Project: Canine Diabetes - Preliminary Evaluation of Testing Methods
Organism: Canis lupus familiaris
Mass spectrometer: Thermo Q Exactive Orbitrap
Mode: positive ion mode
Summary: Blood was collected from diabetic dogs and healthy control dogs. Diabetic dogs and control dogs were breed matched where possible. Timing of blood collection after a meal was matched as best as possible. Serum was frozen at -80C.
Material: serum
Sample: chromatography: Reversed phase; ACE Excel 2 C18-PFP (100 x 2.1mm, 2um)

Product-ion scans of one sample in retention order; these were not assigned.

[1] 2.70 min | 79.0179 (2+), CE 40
56.965(1.00) 58.505(0.05) 67.510(0.37) 76.515(0.53) 85.520(0.10)

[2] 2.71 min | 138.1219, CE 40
56.942(0.14) 72.937(0.15) 84.960(1.00) 90.948(0.24) 91.113(0.43) 102.970(0.30) 108.958(0.11) 114.971(0.23) 115.970(0.23) 120.981(0.17)

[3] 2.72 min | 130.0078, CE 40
55.054(0.07) 56.965(0.26) 67.054(0.04) 84.960(1.00) 88.952(0.17) 97.008(0.53) 102.970(0.23) 107.000(0.04) 120.981(0.14) 125.011(0.05)

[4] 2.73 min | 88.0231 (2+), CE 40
56.965(1.00) 58.505(0.06) 67.510(0.32) 76.515(0.50) 79.018(0.07) 85.521(0.14) 88.023(0.09)

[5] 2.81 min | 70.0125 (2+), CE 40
56.965(1.00) 67.510(0.38) 76.515(0.42) 85.521(0.08)

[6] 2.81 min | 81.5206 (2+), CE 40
56.965(1.00) 58.505(0.08) 60.958(0.15) 67.510(0.44) 69.506(0.07) 76.515(0.48) 78.512(0.07) 85.521(0.06)

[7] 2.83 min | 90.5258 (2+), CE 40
56.965(1.00) 58.505(0.07) 67.510(0.41) 76.515(0.52) 79.018(0.08) 85.520(0.09) 88.023(0.12)

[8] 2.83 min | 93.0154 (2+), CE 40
56.965(0.99) 57.034(0.09) 60.958(1.00) 67.510(0.06) 69.507(0.44) 75.026(0.18) 78.512(0.65) 84.960(0.41) 91.010(0.07) 102.970(0.08)

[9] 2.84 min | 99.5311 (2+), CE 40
56.965(1.00) 58.505(0.08) 67.510(0.41) 72.044(0.08) 76.515(0.66) 79.018(0.24) 85.520(0.19) 88.023(0.34) 97.008(0.18) 97.028(0.05)

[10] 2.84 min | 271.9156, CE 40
84.960(1.00) 98.604(0.73) 103.679(0.76) 140.668(0.81)

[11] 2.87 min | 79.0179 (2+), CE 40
56.965(1.00) 58.505(0.05) 67.510(0.37) 76.515(0.48) 85.520(0.09)

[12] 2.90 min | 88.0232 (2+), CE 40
56.965(1.00) 58.505(0.05) 67.510(0.32) 76.515(0.47) 79.018(0.07) 85.521(0.14) 88.023(0.10)

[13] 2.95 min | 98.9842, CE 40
56.965(1.00) 71.049(0.05) 72.044(0.05) 78.997(0.05) 79.018(0.26) 88.023(0.25) 97.008(0.25) 98.984(0.56)

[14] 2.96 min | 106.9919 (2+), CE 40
56.965(0.15) 60.958(0.14) 78.997(0.12) 79.054(0.20) 88.953(0.34) 97.008(1.00) 124.974(0.07) 125.011(0.06)

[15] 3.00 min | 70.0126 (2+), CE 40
56.965(1.00) 58.505(0.05) 67.510(0.33) 76.515(0.43) 85.521(0.05)

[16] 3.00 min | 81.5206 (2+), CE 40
56.965(1.00) 58.505(0.06) 60.958(0.17) 67.510(0.53) 69.506(0.11) 76.515(0.51) 78.512(0.07) 85.520(0.08)

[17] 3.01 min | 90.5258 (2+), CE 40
56.965(1.00) 58.505(0.06) 67.510(0.43) 76.515(0.56) 79.018(0.09) 85.520(0.11) 88.023(0.13)

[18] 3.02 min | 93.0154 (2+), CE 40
56.965(0.86) 57.034(0.10) 60.958(1.00) 69.507(0.40) 75.026(0.07) 76.515(0.08) 78.512(0.60) 81.014(0.08) 84.960(0.44) 90.020(0.09)

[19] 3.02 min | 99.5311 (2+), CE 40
56.965(1.00) 58.505(0.09) 67.510(0.41) 70.013(0.05) 72.044(0.10) 76.515(0.58) 79.018(0.28) 85.520(0.15) 88.023(0.29) 97.008(0.19)

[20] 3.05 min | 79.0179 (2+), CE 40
56.965(1.00) 58.505(0.05) 67.510(0.38) 76.515(0.50) 85.520(0.07)

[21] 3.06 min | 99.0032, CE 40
56.965(1.00) 78.997(0.06) 79.018(0.25) 88.023(0.25) 97.008(0.26) 99.003(0.18)

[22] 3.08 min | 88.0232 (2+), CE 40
56.965(1.00) 58.505(0.04) 67.510(0.32) 76.515(0.50) 79.018(0.07) 85.521(0.12) 88.023(0.09)

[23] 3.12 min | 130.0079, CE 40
55.054(0.05) 56.965(0.32) 84.960(1.00) 85.065(0.09) 88.952(0.11) 97.008(0.44) 102.970(0.25) 107.001(0.08) 120.981(0.15)

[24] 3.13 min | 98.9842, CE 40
56.965(1.00) 71.049(0.04) 72.044(0.05) 79.018(0.24) 88.023(0.27) 97.008(0.25) 98.984(0.53)

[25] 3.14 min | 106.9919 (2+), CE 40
56.965(0.12) 60.958(0.11) 78.997(0.06) 79.054(0.22) 88.953(0.24) 97.008(1.00) 125.011(0.07)

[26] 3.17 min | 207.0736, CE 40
56.965(1.00) 58.774(0.25) 62.013(0.27) 67.201(0.23) 102.970(0.39) 192.652(0.29)

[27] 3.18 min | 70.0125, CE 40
56.965(1.00) 67.510(0.41)

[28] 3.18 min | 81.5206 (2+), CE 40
56.965(1.00) 58.505(0.05) 60.958(0.15) 67.510(0.35) 69.507(0.07) 76.515(0.49) 78.512(0.07) 85.521(0.07)

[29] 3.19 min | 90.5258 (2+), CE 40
56.965(1.00) 58.505(0.05) 67.510(0.40) 76.515(0.55) 79.018(0.08) 85.520(0.09) 88.023(0.10)

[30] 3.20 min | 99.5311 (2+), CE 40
56.965(1.00) 58.505(0.08) 67.510(0.50) 72.044(0.08) 76.515(0.52) 77.013(0.05) 79.018(0.26) 85.520(0.10) 88.023(0.31) 97.008(0.16)
